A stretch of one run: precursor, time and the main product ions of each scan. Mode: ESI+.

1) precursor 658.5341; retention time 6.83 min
50-100%: 641.4841
10-50%: 109.0979 / 125.0997 / 133.0851 / 177.1098 / 184.2159 / 221.1402 / 265.1647 / 459.2790 / 642.4858

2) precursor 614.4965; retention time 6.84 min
50-100%: 597.4552
10-50%: 133.0868 / 177.1118 / 221.1371 / 265.1691 / 315.2878 / 371.2274 / 415.2533 / 416.2541 / 598.4574

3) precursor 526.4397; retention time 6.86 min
50-100%: 327.2009 / 509.4035 / 526.4335
10-50%: 133.0844 / 183.2122 / 221.1378 / 271.2646 / 283.1744 / 328.2064 / 510.4075

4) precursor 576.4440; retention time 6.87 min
50-100%: 413.3777
10-50%: 127.0352 / 149.1330 / 159.1108 / 337.1074 / 395.3650 / 414.3768 / 449.2385 / 573.3067 / 574.4100

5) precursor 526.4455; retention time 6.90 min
50-100%: 509.4032
10-50%: 133.0859 / 177.1110 / 183.2106 / 327.2021 / 510.4077 / 511.4124
0-10%: 221.1377 / 315.2901 / 328.2044

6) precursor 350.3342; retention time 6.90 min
50-100%: 151.0973
10-50%: 119.0873 / 133.0896 / 152.1004 / 333.3006
0-10%: 120.0891 / 127.1495 / 131.0849 / 219.8419 / 307.2526

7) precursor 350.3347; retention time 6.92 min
50-100%: 151.0963
10-50%: 133.0856 / 152.1004 / 333.2981
0-10%: 107.0700 / 109.0107 / 119.0848 / 141.1658 / 237.2172 / 334.3006

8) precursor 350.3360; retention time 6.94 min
50-100%: 151.0969
10-50%: 133.0861 / 333.2966
0-10%: 97.1014 / 119.0874 / 127.0755 / 152.0984 / 158.0742 / 183.2095 / 274.1637

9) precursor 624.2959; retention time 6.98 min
50-100%: 163.0759
10-50%: 105.0325 / 221.1177 / 267.9444 / 369.1333 / 428.1838 / 622.0281
0-10%: 164.0788 / 310.2254 / 439.3024

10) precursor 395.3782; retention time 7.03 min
50-100%: 159.1159 / 195.1246 / 241.1925 / 377.3261
10-50%: 91.0527 / 133.0839 / 145.1026 / 151.0909 / 177.1112 / 378.3328

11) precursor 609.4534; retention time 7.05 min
50-100%: 395.3676
10-50%: 155.1036 / 159.1107 / 163.0759 / 171.1239 / 396.3716 / 589.1959 / 600.9215 / 601.4332 / 601.9210

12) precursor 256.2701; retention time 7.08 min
50-100%: 97.1007 / 187.1705 / 203.9473 / 219.2079
10-50%: 103.0747 / 181.9348 / 195.9142 / 226.1449 / 237.2217 / 238.2257

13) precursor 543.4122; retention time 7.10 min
50-100%: 534.8890 / 535.3875 / 537.3586
10-50%: 133.0846 / 227.1309 / 365.2000 / 465.3722 / 492.3801 / 519.0204 / 527.3864

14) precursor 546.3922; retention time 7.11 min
50-100%: 534.8806 / 543.3979 / 543.9058 / 544.4038
10-50%: 133.0920 / 166.0873 / 405.3238 / 465.3835 / 535.3810 / 537.3641

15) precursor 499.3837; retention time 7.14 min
50-100%: 490.8574 / 491.3607
10-50%: 133.0873 / 177.0925 / 285.2773 / 333.1925 / 482.3685 / 491.8585 / 493.3351 / 494.3355

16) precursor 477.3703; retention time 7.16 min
50-100%: 468.8433 / 469.3479
10-50%: 133.0880 / 370.7342 / 469.8478 / 471.3224 / 471.8268
0-10%: 362.2257 / 373.2039 / 460.3358

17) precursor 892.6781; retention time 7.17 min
50-100%: 143.0748 / 165.0589 / 210.2446 / 267.1576 / 281.1906 / 311.2946 / 500.3356 / 709.3777 / 875.6302 / 876.6291

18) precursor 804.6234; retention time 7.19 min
50-100%: 787.5858
10-50%: 133.0878 / 134.0907 / 221.1320 / 285.2798 / 343.2162 / 707.4920 / 708.4937 / 788.5764 / 802.5029

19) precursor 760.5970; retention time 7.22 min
50-100%: 743.5473
10-50%: 133.0841 / 134.0923 / 221.1423 / 265.1675 / 285.2816 / 491.3176 / 547.3361 / 664.4747 / 744.5517

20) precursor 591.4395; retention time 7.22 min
50-100%: 411.3619
10-50%: 412.3651 / 429.3744
0-10%: 107.0866 / 109.1021 / 123.1152 / 197.1368 / 213.1605 / 393.3477 / 413.3723

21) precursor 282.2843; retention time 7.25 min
50-100%: 111.1169 / 149.1304 / 247.2411 / 265.2547
10-50%: 107.0846 / 111.0800 / 125.1331 / 135.1142 / 170.1513 / 218.9350

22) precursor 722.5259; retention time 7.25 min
50-100%: 183.1140 / 221.1506 / 249.1185 / 274.2098 / 275.1885 / 397.8892 / 440.3200 / 567.2768 / 718.5643 / 719.5616

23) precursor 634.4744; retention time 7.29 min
50-100%: 147.0402 / 169.1246 / 277.8168 / 285.2828 / 292.7014 / 299.8469 / 307.2597 / 393.9135 / 615.4266 / 631.5059

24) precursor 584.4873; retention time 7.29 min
50-100%: 567.4452 / 568.4534
10-50%: 93.0710 / 103.0416 / 164.9695 / 221.1426 / 306.2498 / 367.2594 / 371.2306 / 581.3692

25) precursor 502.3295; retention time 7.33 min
50-100%: 141.1146 / 211.1335 / 315.1787 / 321.1765 / 483.3474
10-50%: 112.0901 / 147.0499 / 177.0983 / 245.1337 / 283.1311

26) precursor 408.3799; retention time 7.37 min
50-100%: 391.3417
10-50%: 133.0881 / 177.1096 / 195.1218 / 392.3474
0-10%: 134.0912 / 153.0603 / 196.1312 / 197.2302 / 285.2661

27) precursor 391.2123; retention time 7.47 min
50-100%: 251.0469
10-50%: 149.0242 / 252.0490 / 388.3976
0-10%: 130.9985 / 167.0337 / 243.0309 / 286.8904 / 351.0995 / 357.1982

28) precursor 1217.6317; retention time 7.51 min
50-100%: 201.1139 / 495.2691 / 601.3134 / 641.3130 / 745.3337 / 1212.6188 / 1213.6556
10-50%: 177.0900 / 183.1005 / 1214.6405

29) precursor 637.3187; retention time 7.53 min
50-100%: 337.0233 / 581.2441
10-50%: 147.1126 / 197.1313 / 214.0382 / 239.0445 / 270.8425 / 393.0877 / 395.3672 / 582.2477

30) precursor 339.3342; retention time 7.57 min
50-100%: 337.1075
10-50%: 163.0757 / 205.1924
0-10%: 107.9670 / 111.1174 / 153.1291 / 227.0038 / 303.2961 / 316.6932 / 337.2205

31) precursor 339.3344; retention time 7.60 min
50-100%: 337.1035
0-10%: 115.0720 / 125.0978 / 137.1314 / 139.1473 / 151.1482 / 209.1915 / 248.2439 / 266.2582 / 289.1780

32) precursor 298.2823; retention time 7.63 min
50-100%: 257.2473
10-50%: 239.2387 / 258.2503 / 275.2579
0-10%: 109.0998 / 123.1182 / 137.1353 / 171.1344 / 187.1703 / 276.2637

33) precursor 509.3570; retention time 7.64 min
50-100%: 239.2370 / 257.2456
10-50%: 119.0853 / 137.1353 / 275.2562 / 283.1781 / 285.2776 / 457.3617 / 485.8131 / 507.3619

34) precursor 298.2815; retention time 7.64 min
50-100%: 257.2480
10-50%: 239.2377 / 258.2515 / 275.2567 / 276.2629
0-10%: 111.1161 / 117.0900 / 159.1334 / 173.1561 / 187.1706

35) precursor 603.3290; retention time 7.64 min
50-100%: 142.9377 / 239.0903 / 243.1166 / 254.1426 / 265.1025 / 483.3671 / 484.3641 / 593.4357
10-50%: 196.0023 / 442.3250

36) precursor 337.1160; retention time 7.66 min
50-100%: 284.1656 / 301.2462 / 301.2945 / 303.2302 / 313.8711

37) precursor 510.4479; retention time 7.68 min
50-100%: 493.4071
10-50%: 133.0870 / 177.1109 / 221.1376 / 283.1762 / 299.3037 / 494.4107
0-10%: 135.1032 / 405.3533 / 449.4040

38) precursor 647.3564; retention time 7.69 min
50-100%: 158.1241 / 177.1131 / 181.1203 / 195.0652 / 243.1150 / 261.1086 / 337.1061 / 384.2073 / 527.3933 / 611.4227

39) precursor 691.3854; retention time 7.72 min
50-100%: 571.4153
10-50%: 142.9369 / 243.1197 / 265.0946 / 287.1225 / 413.2637 / 530.4608 / 571.5558 / 572.4191 / 610.9903

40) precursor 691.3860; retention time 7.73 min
50-100%: 571.4149 / 572.4280
10-50%: 227.1386 / 239.0866 / 287.1579 / 304.9742 / 411.3422 / 589.4307 / 590.4434 / 689.4614

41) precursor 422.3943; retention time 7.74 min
50-100%: 195.1215 / 336.1698 / 378.3261 / 405.3535 / 406.3625
10-50%: 153.0750 / 177.1155 / 196.1275 / 251.0486 / 369.2050

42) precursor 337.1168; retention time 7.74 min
50-100%: 118.9963 / 138.9808 / 143.0011 / 143.0795 / 175.1158 / 188.0023 / 193.0822 / 209.0872 / 321.2083 / 335.2277

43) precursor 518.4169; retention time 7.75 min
50-100%: 227.1270 / 313.2722 / 483.3683
10-50%: 125.0954 / 177.0888 / 245.1376 / 246.1399 / 309.2806 / 314.2786 / 484.3725

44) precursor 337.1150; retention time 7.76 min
50-100%: 111.1216 / 126.0645 / 164.8699 / 184.9859 / 187.8906 / 199.0031 / 213.0502 / 287.1192 / 335.2628 / 335.2919

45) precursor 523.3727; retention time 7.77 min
50-100%: 521.2132 / 521.3399
10-50%: 245.1460 / 299.2893 / 309.2793 / 314.2869 / 343.2532 / 409.4733 / 439.1083 / 457.1198

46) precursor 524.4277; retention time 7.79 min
50-100%: 283.1791 / 285.2816 / 479.3934 / 521.2120 / 521.3455 / 522.3578
10-50%: 205.1044 / 207.1397 / 215.2002 / 522.2236

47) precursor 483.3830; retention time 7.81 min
50-100%: 95.0804 / 141.1172 / 209.1247 / 227.1289 / 239.2342 / 282.1382 / 365.3910 / 480.3837 / 481.3582 / 481.4023

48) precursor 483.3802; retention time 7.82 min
50-100%: 227.1254 / 435.3695
10-50%: 109.1021 / 125.0960 / 141.1118 / 171.1008 / 189.1124 / 445.3645 / 480.3905 / 481.3585

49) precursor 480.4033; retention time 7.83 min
50-100%: 239.1492 / 435.3672
10-50%: 125.1287 / 187.9697 / 189.1123 / 227.1275 / 241.1438 / 267.1414 / 285.2764 / 436.3644

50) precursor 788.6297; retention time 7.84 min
50-100%: 771.5842
10-50%: 133.0874 / 212.1312 / 265.1568 / 269.2816 / 313.3113 / 365.1439 / 451.3395 / 772.5890 / 786.5492

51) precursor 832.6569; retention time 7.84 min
50-100%: 93.0480 / 127.1472 / 137.1353 / 166.1335 / 175.1316 / 190.1566 / 207.1054 / 340.2943 / 814.5670 / 816.6194

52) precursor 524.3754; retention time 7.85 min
50-100%: 133.0836 / 339.2858 / 524.3680
10-50%: 107.9649 / 144.0109 / 167.1087 / 463.7617 / 481.3951 / 507.5300 / 522.5577

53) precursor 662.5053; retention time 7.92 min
50-100%: 93.0691 / 130.0806 / 221.1291 / 244.1943 / 319.2301 / 333.1654 / 333.3035 / 393.3059 / 435.3401 / 659.5397

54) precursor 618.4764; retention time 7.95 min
50-100%: 99.0467 / 129.0148 / 168.1048 / 197.1283 / 270.0150 / 277.1841 / 299.2755 / 460.3128 / 615.4213 / 616.4971

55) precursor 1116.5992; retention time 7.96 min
50-100%: 177.0920 / 377.1962
10-50%: 178.0945 / 183.1013 / 221.0788 / 545.2346 / 577.2959 / 745.3395 / 799.3907 / 999.4948

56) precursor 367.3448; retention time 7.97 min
50-100%: 365.1365
10-50%: 145.1005 / 147.1163 / 159.1159 / 215.1804 / 255.2092 / 283.2465
0-10%: 131.0862 / 133.1012 / 160.1204

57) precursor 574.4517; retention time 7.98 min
50-100%: 135.9747 / 159.9871 / 191.1805 / 316.3236 / 327.2078 / 527.9998 / 537.0034 / 537.9784 / 554.4470 / 571.4738

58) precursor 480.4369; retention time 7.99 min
50-100%: 463.3994
10-50%: 127.1449 / 133.0852 / 134.0860 / 177.0895 / 177.1115 / 239.1503 / 464.4021 / 465.4024 / 480.4300

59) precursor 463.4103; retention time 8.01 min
50-100%: 383.3143
10-50%: 133.0852 / 169.1943 / 177.0907 / 177.1118 / 239.1471 / 384.3151 / 443.3662
0-10%: 123.0467 / 151.0940

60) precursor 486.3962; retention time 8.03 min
50-100%: 125.0596 / 137.0025 / 142.9391 / 192.1494 / 215.1331 / 276.2083 / 325.0141 / 353.9771 / 468.8015 / 483.0669

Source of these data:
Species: Homo sapiens
MS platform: maXis
Sample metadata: material: skin swab
Project: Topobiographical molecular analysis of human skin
